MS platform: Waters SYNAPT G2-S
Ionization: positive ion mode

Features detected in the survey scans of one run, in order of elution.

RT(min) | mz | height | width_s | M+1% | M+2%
7.24 | 214.914 | 5.1e2 | 28 | - | -
7.33 | 608.403 | 6.9e2 | 6 | - | -
7.43 | 652.437 | 5.5e2 | 4 | - | -
7.44 | 280.096 | 1.2e3 | 52 | - | -
7.44 | 301.076 | 5.1e2 | 40 | - | -
7.44 | 287.144 | 4.9e2 | 4 | - | -
7.49 | 287.146 | 5.5e2 | 22 | - | -
7.61 | 182.186 | 5.2e3 | 8 | 16 | -
7.63 | 271.151 | 4.6e3 | 8 | - | -
7.63 | 251.183 | 6.6e2 | 10 | - | -
7.66 | 273.167 | 3.0e4 | 10 | 13 | 2
7.66 | 289.141 | 9.6e2 | 10 | - | -
7.66 | 335.141 | 9.3e2 | 8 | 25 | -
7.68 | 141.953 | 7.9e2 | 46 | - | -
7.68 | 126.965 | 5.4e2 | 20 | - | -
7.71 | 239.087 | 1.9e4 | 11 | 12 | -
7.71 | 217.103 | 7.2e3 | 11 | 12 | -
7.71 | 173.076 | 5.0e3 | 14 | 9 | -
7.71 | 155.064 | 2.8e3 | 9 | - | -
7.71 | 255.061 | 6.4e2 | 13 | - | -
7.71 | 199.092 | 5.3e2 | 9 | - | -
7.75 | 111.037 | 1.5e3 | 11 | - | -
7.75 | 158.184 | 5.3e2 | 9 | - | -
7.80 | 229.138 | 9.1e3 | 15 | 13 | -
7.80 | 243.118 | 7.0e2 | 13 | - | -
7.80 | 291.114 | 5.7e2 | 14 | - | -
8.03 | 185.110 | 4.8e3 | 5 | 9 | -
8.11 | 257.134 | 1.1e4 | 7 | 14 | -
8.11 | 236.165 | 1.9e3 | 20 | 23 | -
8.13 | 104.063 | 6.5e2 | 16 | - | -
8.21 | 177.122 | 1.4e3 | 8 | - | -
8.21 | 130.960 | 5.7e2 | 29 | - | -
8.21 | 347.180 | 5.5e2 | 12 | - | -
8.23 | 331.211 | 8.6e3 | 8 | 16 | -
8.23 | 309.229 | 7.5e2 | 6 | - | -
8.26 | 96.954 | 4.5e3 | 227 | - | -
8.26 | 255.118 | 2.0e3 | 9 | 25 | -
8.28 | 179.102 | 7.4e2 | 7 | - | -
8.30 | 332.217 | 7.0e2 | 13 | - | -
8.32 | 329.195 | 1.5e3 | 9 | - | -
